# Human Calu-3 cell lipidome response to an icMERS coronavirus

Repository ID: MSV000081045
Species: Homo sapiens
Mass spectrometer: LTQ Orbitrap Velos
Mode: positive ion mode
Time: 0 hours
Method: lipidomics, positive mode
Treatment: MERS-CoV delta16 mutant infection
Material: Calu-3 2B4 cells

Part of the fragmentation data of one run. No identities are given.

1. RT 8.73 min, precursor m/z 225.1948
MZ 105.0330 ab 8
MZ 165.0695 ab 23
MZ 166.9567 ab 2
MZ 197.0955 ab 100
MZ 225.1960 ab 9

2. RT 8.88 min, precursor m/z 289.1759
MZ 88.0734 ab 18
MZ 106.0502 ab 38
MZ 107.1040 ab 13
MZ 149.0136 ab 18
MZ 151.1141 ab 10
MZ 227.2034 ab 25
MZ 228.1977 ab 8
MZ 229.1733 ab 10
MZ 233.1294 ab 11
MZ 243.1807 ab 12
MZ 247.1136 ab 8
MZ 261.1578 ab 23
MZ 271.0750 ab 100
MZ 272.0015 ab 6

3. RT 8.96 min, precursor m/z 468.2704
MZ 362.4307 ab 10
MZ 365.2994 ab 14
MZ 394.3128 ab 12
MZ 408.3729 ab 9
MZ 410.1621 ab 48
MZ 411.2882 ab 12
MZ 422.0534 ab 11
MZ 423.5013 ab 9
MZ 426.0670 ab 11
MZ 432.2901 ab 12
MZ 433.2976 ab 19
MZ 450.3378 ab 69
MZ 451.3941 ab 100
MZ 459.7162 ab 16

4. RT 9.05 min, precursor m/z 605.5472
MZ 135.0386 ab 3
MZ 194.9920 ab 5
MZ 247.2341 ab 7
MZ 249.2902 ab 4
MZ 265.1465 ab 42
MZ 266.3065 ab 7
MZ 267.2188 ab 9
MZ 321.2104 ab 9
MZ 545.3671 ab 4
MZ 547.6254 ab 3
MZ 549.6513 ab 4
MZ 587.4374 ab 8
MZ 588.4739 ab 6
MZ 605.5521 ab 100

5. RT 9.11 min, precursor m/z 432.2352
MZ 321.0416 ab 14
MZ 323.0208 ab 17
MZ 330.2516 ab 5
MZ 344.1205 ab 4
MZ 347.1709 ab 9
MZ 348.3062 ab 4
MZ 372.3391 ab 7
MZ 374.0769 ab 10
MZ 387.2834 ab 6
MZ 396.4004 ab 5
MZ 397.3191 ab 7
MZ 414.3861 ab 29
MZ 415.3109 ab 100
MZ 416.4683 ab 5

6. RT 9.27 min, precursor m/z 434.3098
MZ 320.9169 ab 9
MZ 322.9073 ab 18
MZ 333.3377 ab 10
MZ 349.1084 ab 10
MZ 350.1553 ab 7
MZ 375.3547 ab 8
MZ 376.2740 ab 78
MZ 390.1904 ab 10
MZ 391.0522 ab 7
MZ 398.3130 ab 7
MZ 415.4814 ab 8
MZ 416.3157 ab 100
MZ 417.2707 ab 42
MZ 425.8191 ab 8

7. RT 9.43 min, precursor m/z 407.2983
MZ 128.9534 ab 13
MZ 164.9197 ab 8
MZ 190.2307 ab 5
MZ 222.1259 ab 7
MZ 305.1686 ab 7
MZ 306.1800 ab 17
MZ 307.1834 ab 73
MZ 310.2419 ab 6
MZ 320.8767 ab 5
MZ 322.1726 ab 6
MZ 323.1795 ab 12
MZ 349.0682 ab 27
MZ 376.2617 ab 8
MZ 390.2740 ab 100

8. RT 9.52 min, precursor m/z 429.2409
MZ 98.9835 ab 12
MZ 147.0645 ab 2
MZ 149.0441 ab 3
MZ 208.9525 ab 6
MZ 341.0166 ab 18
MZ 359.0276 ab 6
MZ 371.9554 ab 3
MZ 412.2164 ab 100

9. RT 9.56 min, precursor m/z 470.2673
MZ 175.0548 ab 16
MZ 321.2686 ab 10
MZ 385.1498 ab 27
MZ 407.1379 ab 23
MZ 409.3807 ab 13
MZ 410.3622 ab 37
MZ 411.2360 ab 14
MZ 412.2343 ab 25
MZ 425.4638 ab 14
MZ 435.3985 ab 17
MZ 436.5356 ab 8
MZ 451.7127 ab 9
MZ 452.5070 ab 74
MZ 453.3784 ab 100

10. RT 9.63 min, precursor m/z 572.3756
MZ 209.1762 ab 13
MZ 383.2793 ab 95
MZ 387.2507 ab 14
MZ 486.9039 ab 16
MZ 512.6191 ab 23
MZ 513.5190 ab 29
MZ 514.3221 ab 33
MZ 527.7490 ab 14
MZ 529.2353 ab 11
MZ 553.5828 ab 12
MZ 554.2842 ab 44
MZ 555.4784 ab 100
MZ 556.5436 ab 11
MZ 563.2592 ab 17

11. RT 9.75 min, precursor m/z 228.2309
MZ 95.0546 ab 10
MZ 102.0203 ab 12
MZ 109.1179 ab 9
MZ 128.0490 ab 14
MZ 168.0851 ab 43
MZ 169.0753 ab 10
MZ 182.1094 ab 17
MZ 183.1068 ab 8
MZ 192.2366 ab 28
MZ 193.1315 ab 37
MZ 200.2556 ab 19
MZ 201.1057 ab 17
MZ 210.1619 ab 100
MZ 211.1997 ab 72

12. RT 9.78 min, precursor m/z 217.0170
MZ 111.0651 ab 10
MZ 115.0634 ab 7
MZ 132.9832 ab 8
MZ 147.0513 ab 9
MZ 149.0793 ab 16
MZ 154.9611 ab 56
MZ 157.1446 ab 93
MZ 157.9475 ab 13
MZ 173.0523 ab 64
MZ 175.0767 ab 27
MZ 175.9221 ab 77
MZ 189.1416 ab 31
MZ 193.9613 ab 6
MZ 199.1220 ab 100

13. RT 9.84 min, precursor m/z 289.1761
MZ 88.0979 ab 11
MZ 106.0889 ab 36
MZ 107.1436 ab 13
MZ 149.1202 ab 24
MZ 167.1356 ab 13
MZ 203.1398 ab 9
MZ 227.1892 ab 19
MZ 228.2044 ab 20
MZ 229.1797 ab 10
MZ 233.1481 ab 11
MZ 243.2608 ab 20
MZ 247.0521 ab 13
MZ 261.2527 ab 31
MZ 271.1993 ab 100

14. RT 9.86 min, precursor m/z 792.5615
MZ 593.7235 ab 2
MZ 605.6931 ab 11
MZ 606.6544 ab 22
MZ 607.6443 ab 100
MZ 705.4303 ab 2
MZ 775.5080 ab 3

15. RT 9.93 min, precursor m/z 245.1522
MZ 123.0794 ab 21
MZ 149.0341 ab 34
MZ 157.0399 ab 15
MZ 161.0654 ab 19
MZ 163.0862 ab 13
MZ 175.1456 ab 55
MZ 187.1078 ab 48
MZ 189.2206 ab 38
MZ 199.2378 ab 21
MZ 201.2144 ab 15
MZ 203.1611 ab 54
MZ 209.2405 ab 13
MZ 217.1083 ab 52
MZ 227.0911 ab 100

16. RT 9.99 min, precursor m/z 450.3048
MZ 365.0165 ab 7
MZ 390.1314 ab 3
MZ 391.2598 ab 4
MZ 392.2742 ab 100
MZ 405.3264 ab 6
MZ 407.0483 ab 2
MZ 432.2795 ab 16
MZ 433.3291 ab 5

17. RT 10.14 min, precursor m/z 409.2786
MZ 128.9528 ab 13
MZ 137.0328 ab 5
MZ 140.1066 ab 100
MZ 161.8963 ab 5
MZ 184.8880 ab 10
MZ 185.7864 ab 5
MZ 257.8755 ab 5
MZ 296.7040 ab 5
MZ 356.2935 ab 12
MZ 357.2779 ab 17
MZ 374.3067 ab 15
MZ 375.2859 ab 13

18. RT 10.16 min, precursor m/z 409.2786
MZ 123.0040 ab 6
MZ 137.0901 ab 6
MZ 140.0533 ab 18
MZ 237.1314 ab 8
MZ 335.2543 ab 10
MZ 349.3007 ab 16
MZ 351.2058 ab 12
MZ 356.4229 ab 6
MZ 363.3881 ab 6
MZ 364.2346 ab 5
MZ 373.3222 ab 5
MZ 374.4159 ab 32
MZ 391.3272 ab 100
MZ 392.3842 ab 43

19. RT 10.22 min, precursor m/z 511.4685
MZ 297.1709 ab 20
MZ 311.2479 ab 100
MZ 329.3112 ab 26
MZ 427.1854 ab 26
MZ 437.4103 ab 26
MZ 451.3446 ab 62
MZ 453.4846 ab 36
MZ 454.3011 ab 31
MZ 475.1825 ab 41
MZ 493.2221 ab 63
MZ 494.0066 ab 40
MZ 494.7875 ab 16
MZ 495.5375 ab 17
MZ 502.8558 ab 67

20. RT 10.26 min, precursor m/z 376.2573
MZ 151.0874 ab 6
MZ 209.1241 ab 9
MZ 274.2228 ab 5
MZ 275.2291 ab 11
MZ 291.3090 ab 12
MZ 292.2466 ab 13
MZ 293.1664 ab 100
MZ 294.2419 ab 9
MZ 302.1797 ab 38
MZ 303.2196 ab 6
MZ 318.2632 ab 6
MZ 358.2867 ab 69
MZ 359.2064 ab 7

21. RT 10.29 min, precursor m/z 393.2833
MZ 207.1124 ab 2
MZ 208.1154 ab 2
MZ 281.1942 ab 2
MZ 308.1959 ab 35
MZ 309.1988 ab 100
MZ 375.2455 ab 57

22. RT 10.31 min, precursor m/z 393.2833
MZ 281.1875 ab 2
MZ 308.1750 ab 4
MZ 309.1802 ab 13
MZ 375.2672 ab 100
MZ 376.2516 ab 32

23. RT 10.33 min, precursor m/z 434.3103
MZ 321.0839 ab 31
MZ 322.9874 ab 35
MZ 324.9574 ab 25
MZ 349.0966 ab 26
MZ 350.2556 ab 89
MZ 374.2227 ab 23
MZ 375.1916 ab 26
MZ 376.2986 ab 76
MZ 391.2503 ab 22
MZ 392.2829 ab 29
MZ 402.3748 ab 21
MZ 416.3470 ab 100
MZ 417.2876 ab 57
MZ 425.3435 ab 36

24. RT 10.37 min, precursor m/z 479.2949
MZ 265.1657 ab 7
MZ 378.6528 ab 10
MZ 392.2681 ab 100
MZ 395.3355 ab 14
MZ 419.1208 ab 27
MZ 420.4650 ab 12
MZ 421.3230 ab 11
MZ 433.5072 ab 8
MZ 434.4272 ab 15
MZ 435.5356 ab 10
MZ 443.3940 ab 17
MZ 460.6539 ab 10
MZ 461.3735 ab 50
MZ 462.3367 ab 31

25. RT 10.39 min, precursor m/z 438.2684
MZ 118.0773 ab 6
MZ 128.9531 ab 29
MZ 136.9885 ab 5
MZ 208.0281 ab 6
MZ 210.1846 ab 11
MZ 308.1965 ab 33
MZ 309.1992 ab 63
MZ 374.2329 ab 12
MZ 375.2472 ab 56
MZ 379.6851 ab 7
MZ 392.2540 ab 12
MZ 393.2562 ab 100
MZ 410.6727 ab 7
MZ 438.2746 ab 18

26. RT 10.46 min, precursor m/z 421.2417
MZ 235.1801 ab 2
MZ 319.1991 ab 100
MZ 320.2292 ab 4
MZ 337.2005 ab 20
MZ 375.2806 ab 9
MZ 376.3028 ab 54
MZ 403.2838 ab 4

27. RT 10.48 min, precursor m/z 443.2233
MZ 197.1644 ab 12
MZ 227.2234 ab 11
MZ 303.1958 ab 18
MZ 311.3664 ab 15
MZ 371.2458 ab 11
MZ 383.1987 ab 33
MZ 385.3264 ab 54
MZ 396.3094 ab 30
MZ 399.1098 ab 15
MZ 401.4485 ab 11
MZ 425.3485 ab 100
MZ 426.3595 ab 58
MZ 434.7062 ab 33
MZ 435.4003 ab 36

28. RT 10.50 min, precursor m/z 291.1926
MZ 123.0948 ab 17
MZ 148.9164 ab 18
MZ 169.0797 ab 18
MZ 175.1063 ab 11
MZ 190.0492 ab 18
MZ 207.1320 ab 38
MZ 231.1647 ab 11
MZ 233.0919 ab 11
MZ 234.1410 ab 12
MZ 235.1442 ab 10
MZ 245.1413 ab 14
MZ 247.1549 ab 11
MZ 273.1549 ab 100
MZ 274.1513 ab 24

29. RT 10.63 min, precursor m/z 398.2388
MZ 171.1451 ab 16
MZ 228.0988 ab 14
MZ 239.1075 ab 37
MZ 310.0657 ab 14
MZ 313.0468 ab 23
MZ 335.3214 ab 24
MZ 338.1371 ab 33
MZ 339.0947 ab 21
MZ 341.1106 ab 14
MZ 352.1318 ab 24
MZ 363.3843 ab 35
MZ 379.3796 ab 14
MZ 380.2450 ab 100
MZ 381.1504 ab 69

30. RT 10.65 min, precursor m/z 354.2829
MZ 103.0251 ab 100
MZ 175.0795 ab 57
MZ 233.2285 ab 4
MZ 243.1407 ab 2
MZ 269.8972 ab 6
MZ 292.3178 ab 2
MZ 308.2266 ab 5
MZ 318.3088 ab 3
MZ 336.2706 ab 24
MZ 337.2658 ab 35

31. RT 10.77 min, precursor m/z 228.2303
MZ 57.0772 ab 19
MZ 114.0624 ab 16
MZ 128.1330 ab 40
MZ 131.0885 ab 11
MZ 168.0573 ab 14
MZ 169.1006 ab 12
MZ 169.9874 ab 30
MZ 175.1327 ab 16
MZ 183.0912 ab 17
MZ 186.1104 ab 22
MZ 193.1583 ab 28
MZ 200.2521 ab 38
MZ 210.2295 ab 100
MZ 211.1263 ab 82

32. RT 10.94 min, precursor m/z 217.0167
MZ 115.1189 ab 7
MZ 133.1378 ab 8
MZ 135.0757 ab 19
MZ 147.0869 ab 9
MZ 149.1010 ab 20
MZ 155.0381 ab 68
MZ 157.1172 ab 93
MZ 158.0242 ab 16
MZ 161.0792 ab 24
MZ 173.1386 ab 62
MZ 174.9937 ab 20
MZ 175.9600 ab 74
MZ 189.1496 ab 11
MZ 199.0250 ab 100

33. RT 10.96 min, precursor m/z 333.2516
MZ 203.0794 ab 8
MZ 207.2560 ab 6
MZ 211.0749 ab 13
MZ 231.2267 ab 5
MZ 248.1225 ab 6
MZ 249.1673 ab 7
MZ 250.3153 ab 5
MZ 259.1883 ab 8
MZ 273.1717 ab 9
MZ 275.2021 ab 17
MZ 277.2862 ab 12
MZ 287.2959 ab 13
MZ 303.2572 ab 5
MZ 315.2631 ab 100

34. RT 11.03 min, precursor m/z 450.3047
MZ 348.2942 ab 4
MZ 349.0280 ab 2
MZ 365.1306 ab 7
MZ 390.3109 ab 6
MZ 391.1655 ab 7
MZ 392.2737 ab 100
MZ 405.4760 ab 6
MZ 407.1990 ab 5
MZ 415.4297 ab 3
MZ 418.3551 ab 2
MZ 432.3304 ab 20
MZ 433.2708 ab 11
MZ 442.5301 ab 4

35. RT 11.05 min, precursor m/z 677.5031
MZ 140.0652 ab 5
MZ 362.2500 ab 6
MZ 426.2141 ab 4
MZ 473.4676 ab 3
MZ 474.4285 ab 23
MZ 531.3947 ab 3
MZ 538.3848 ab 100
MZ 539.4111 ab 9
MZ 556.6125 ab 5
MZ 565.3925 ab 50
MZ 572.5053 ab 17
MZ 630.6521 ab 13
MZ 643.4996 ab 17
MZ 645.5426 ab 15

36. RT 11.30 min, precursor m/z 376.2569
MZ 151.0010 ab 12
MZ 209.1101 ab 11
MZ 275.1966 ab 4
MZ 290.9876 ab 4
MZ 292.1783 ab 21
MZ 293.1899 ab 100
MZ 294.2336 ab 9
MZ 302.1813 ab 43
MZ 303.3108 ab 9
MZ 306.1624 ab 15
MZ 341.3382 ab 10
MZ 358.2629 ab 80
MZ 359.2878 ab 21

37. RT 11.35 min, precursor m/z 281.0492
MZ 121.1053 ab 3
MZ 123.0136 ab 7
MZ 149.1042 ab 4
MZ 151.0994 ab 3
MZ 165.1345 ab 5
MZ 221.1185 ab 3
MZ 223.1661 ab 7
MZ 225.0971 ab 4
MZ 235.2145 ab 4
MZ 239.2625 ab 5
MZ 245.2177 ab 27
MZ 246.2426 ab 5
MZ 263.1728 ab 100
MZ 264.1764 ab 22

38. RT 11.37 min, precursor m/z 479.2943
MZ 325.3478 ab 21
MZ 339.0638 ab 16
MZ 367.3849 ab 36
MZ 380.2681 ab 16
MZ 392.3842 ab 52
MZ 394.1255 ab 15
MZ 418.6604 ab 15
MZ 419.4130 ab 28
MZ 421.2861 ab 19
MZ 432.9883 ab 13
MZ 435.2024 ab 21
MZ 460.7874 ab 26
MZ 461.5139 ab 100
MZ 462.2954 ab 38

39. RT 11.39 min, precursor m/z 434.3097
MZ 321.0251 ab 80
MZ 322.9445 ab 92
MZ 334.1033 ab 21
MZ 335.1481 ab 23
MZ 348.9042 ab 49
MZ 374.3368 ab 32
MZ 376.2416 ab 94
MZ 377.4047 ab 32
MZ 391.0834 ab 40
MZ 392.3160 ab 41
MZ 399.2636 ab 31
MZ 416.3591 ab 100
MZ 417.3150 ab 90
MZ 425.5033 ab 52

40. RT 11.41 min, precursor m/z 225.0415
MZ 104.9528 ab 30
MZ 108.9685 ab 6
MZ 123.1123 ab 7
MZ 137.1332 ab 7
MZ 165.1220 ab 16
MZ 167.0465 ab 10
MZ 169.1411 ab 5
MZ 179.1624 ab 17
MZ 183.1689 ab 11
MZ 189.1542 ab 8
MZ 193.1980 ab 5
MZ 207.2089 ab 100
MZ 208.2341 ab 16
MZ 209.0594 ab 57

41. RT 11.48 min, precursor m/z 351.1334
MZ 138.0693 ab 21
MZ 185.1777 ab 13
MZ 195.1399 ab 13
MZ 229.2225 ab 10
MZ 237.2188 ab 9
MZ 267.1447 ab 6
MZ 277.2320 ab 13
MZ 291.1765 ab 10
MZ 293.1851 ab 18
MZ 305.3148 ab 8
MZ 315.2444 ab 8
MZ 323.2033 ab 8
MZ 333.2537 ab 100
MZ 334.3258 ab 8

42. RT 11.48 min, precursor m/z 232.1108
MZ 136.0832 ab 1
MZ 161.0955 ab 1
MZ 174.1268 ab 1
MZ 175.1112 ab 1
MZ 176.1151 ab 1
MZ 189.1261 ab 1
MZ 232.1113 ab 100

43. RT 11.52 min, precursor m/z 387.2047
MZ 138.0909 ab 15
MZ 181.1329 ab 14
MZ 286.2169 ab 10
MZ 303.0071 ab 15
MZ 313.2513 ab 9
MZ 327.0370 ab 14
MZ 329.2621 ab 12
MZ 331.2036 ab 12
MZ 341.2828 ab 14
MZ 343.1417 ab 31
MZ 345.1416 ab 10
MZ 368.7051 ab 20
MZ 369.3720 ab 100
MZ 370.3277 ab 12

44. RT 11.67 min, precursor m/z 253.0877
MZ 58.9985 ab 8
MZ 135.0882 ab 9
MZ 137.0501 ab 10
MZ 141.0562 ab 7
MZ 177.0349 ab 6
MZ 193.0533 ab 18
MZ 194.9872 ab 22
MZ 196.1169 ab 7
MZ 197.0935 ab 13
MZ 207.1355 ab 18
MZ 211.0890 ab 33
MZ 217.1189 ab 29
MZ 221.0923 ab 20
MZ 235.2347 ab 100

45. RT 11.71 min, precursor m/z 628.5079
MZ 140.0352 ab 6
MZ 377.2647 ab 3
MZ 474.4699 ab 5
MZ 489.3970 ab 29
MZ 490.4492 ab 7
MZ 515.5037 ab 6
MZ 516.4127 ab 100
MZ 517.3986 ab 21
MZ 611.3910 ab 7

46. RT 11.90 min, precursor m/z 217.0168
MZ 109.1142 ab 6
MZ 110.9812 ab 10
MZ 121.0212 ab 10
MZ 135.1271 ab 9
MZ 155.0420 ab 54
MZ 157.0069 ab 100
MZ 158.0088 ab 18
MZ 159.1926 ab 6
MZ 161.1139 ab 18
MZ 173.0959 ab 52
MZ 175.1690 ab 17
MZ 175.9805 ab 36
MZ 189.1699 ab 26
MZ 199.1294 ab 56

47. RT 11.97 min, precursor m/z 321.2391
MZ 108.9751 ab 6
MZ 121.0045 ab 3
MZ 149.1265 ab 5
MZ 151.0436 ab 4
MZ 195.0829 ab 4
MZ 235.1368 ab 4
MZ 239.1018 ab 3
MZ 261.0784 ab 7
MZ 263.2270 ab 12
MZ 275.1849 ab 7
MZ 279.2326 ab 5
MZ 285.3576 ab 6
MZ 303.2159 ab 100
MZ 304.1752 ab 6

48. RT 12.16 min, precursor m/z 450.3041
MZ 256.2269 ab 5
MZ 361.1833 ab 8
MZ 365.0804 ab 10
MZ 366.1799 ab 9
MZ 374.1734 ab 9
MZ 375.3208 ab 7
MZ 377.4356 ab 11
MZ 379.2225 ab 5
MZ 391.2360 ab 10
MZ 392.3161 ab 100
MZ 405.4135 ab 5
MZ 408.1859 ab 8
MZ 432.3455 ab 50
MZ 433.2599 ab 24

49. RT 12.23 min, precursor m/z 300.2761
MZ 104.9100 ab 1
MZ 107.9952 ab 1
MZ 108.9702 ab 1
MZ 123.1170 ab 2
MZ 140.1429 ab 40
MZ 141.1458 ab 1
MZ 177.0903 ab 2
MZ 178.0940 ab 3
MZ 203.1637 ab 1
MZ 263.7321 ab 17
MZ 264.2335 ab 5
MZ 291.7687 ab 1
MZ 300.2753 ab 100

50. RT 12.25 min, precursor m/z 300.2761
MZ 140.0609 ab 100
MZ 141.0430 ab 7
MZ 177.0591 ab 9
MZ 178.1486 ab 9
MZ 199.0723 ab 6
MZ 200.0661 ab 7
MZ 240.1288 ab 5
MZ 244.2784 ab 5
MZ 264.2550 ab 15
MZ 272.2419 ab 5
MZ 282.2704 ab 30
MZ 283.2643 ab 27
MZ 284.0764 ab 12
MZ 291.9098 ab 13

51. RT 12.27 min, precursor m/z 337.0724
MZ 133.0665 ab 5
MZ 191.1677 ab 10
MZ 207.2089 ab 5
MZ 223.1257 ab 8
MZ 243.2815 ab 6
MZ 249.0294 ab 6
MZ 259.2116 ab 6
MZ 261.3018 ab 6
MZ 276.2301 ab 7
MZ 277.2455 ab 13
MZ 281.2895 ab 7
MZ 295.1300 ab 10
MZ 301.3441 ab 12
MZ 319.3108 ab 100

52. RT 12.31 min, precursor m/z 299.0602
MZ 134.9876 ab 20
MZ 177.0352 ab 74
MZ 197.1305 ab 15
MZ 199.0803 ab 100
MZ 215.1422 ab 15
MZ 225.1822 ab 16
MZ 239.1740 ab 22
MZ 243.0694 ab 18
MZ 257.1988 ab 12
MZ 263.0450 ab 12
MZ 271.1484 ab 24
MZ 281.1968 ab 75
MZ 282.3516 ab 21
MZ 283.0211 ab 95

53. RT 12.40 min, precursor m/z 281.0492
MZ 97.1174 ab 5
MZ 123.0029 ab 9
MZ 137.0943 ab 4
MZ 139.1813 ab 4
MZ 141.0198 ab 4
MZ 205.1280 ab 5
MZ 207.1225 ab 6
MZ 223.1682 ab 5
MZ 225.1509 ab 4
MZ 235.2832 ab 6
MZ 245.2428 ab 46
MZ 246.2795 ab 7
MZ 263.2053 ab 100
MZ 264.2457 ab 23

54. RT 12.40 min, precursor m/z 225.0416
MZ 105.0329 ab 46
MZ 109.1004 ab 6
MZ 123.1166 ab 4
MZ 147.0438 ab 6
MZ 165.0541 ab 8
MZ 166.9568 ab 30
MZ 168.1385 ab 5
MZ 179.1790 ab 6
MZ 182.1525 ab 4
MZ 184.8884 ab 23
MZ 197.0952 ab 7
MZ 207.1753 ab 7
MZ 209.0282 ab 100
MZ 211.0072 ab 14

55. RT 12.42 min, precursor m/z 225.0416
MZ 105.0010 ab 22
MZ 109.1145 ab 13
MZ 123.1352 ab 12
MZ 125.0260 ab 8
MZ 137.1617 ab 14
MZ 165.1453 ab 9
MZ 179.1336 ab 37
MZ 183.1187 ab 7
MZ 189.1537 ab 18
MZ 197.1393 ab 7
MZ 207.2170 ab 100
MZ 208.1613 ab 10
MZ 209.0548 ab 78
MZ 211.0040 ab 9

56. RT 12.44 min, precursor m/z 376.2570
MZ 209.1171 ab 6
MZ 292.2454 ab 39
MZ 293.1690 ab 76
MZ 294.1739 ab 12
MZ 302.1822 ab 36
MZ 303.3183 ab 7
MZ 306.2694 ab 14
MZ 315.0798 ab 5
MZ 316.1658 ab 5
MZ 318.0977 ab 8
MZ 340.6758 ab 5
MZ 341.3115 ab 4
MZ 358.2553 ab 100
MZ 359.2784 ab 31

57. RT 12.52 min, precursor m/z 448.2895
MZ 85.0747 ab 2
MZ 141.0977 ab 6
MZ 289.2235 ab 7
MZ 290.1701 ab 4
MZ 308.1567 ab 5
MZ 346.2786 ab 4
MZ 364.2626 ab 15
MZ 385.3506 ab 3
MZ 388.2191 ab 4
MZ 390.2315 ab 100
MZ 392.3289 ab 4
MZ 430.3644 ab 16
MZ 431.2998 ab 11
MZ 432.1827 ab 5

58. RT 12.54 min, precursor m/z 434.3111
MZ 320.9756 ab 23
MZ 322.8761 ab 34
MZ 335.2221 ab 12
MZ 349.1221 ab 10
MZ 360.3595 ab 10
MZ 374.0862 ab 16
MZ 376.3415 ab 69
MZ 377.2779 ab 12
MZ 392.1289 ab 13
MZ 393.2640 ab 10
MZ 399.3099 ab 9
MZ 416.2775 ab 34
MZ 417.2624 ab 100
MZ 425.6525 ab 12

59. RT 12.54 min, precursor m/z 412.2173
MZ 257.0884 ab 3
MZ 313.1513 ab 19
MZ 328.1627 ab 2
MZ 355.1488 ab 100
MZ 356.1567 ab 69
MZ 369.2126 ab 3
MZ 412.2191 ab 57

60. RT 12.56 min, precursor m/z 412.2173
MZ 313.2498 ab 11
MZ 327.0491 ab 2
MZ 355.1823 ab 36
MZ 356.1706 ab 100
MZ 357.2565 ab 6
MZ 369.2625 ab 13
MZ 370.2973 ab 3
MZ 394.2427 ab 9
MZ 395.3691 ab 8
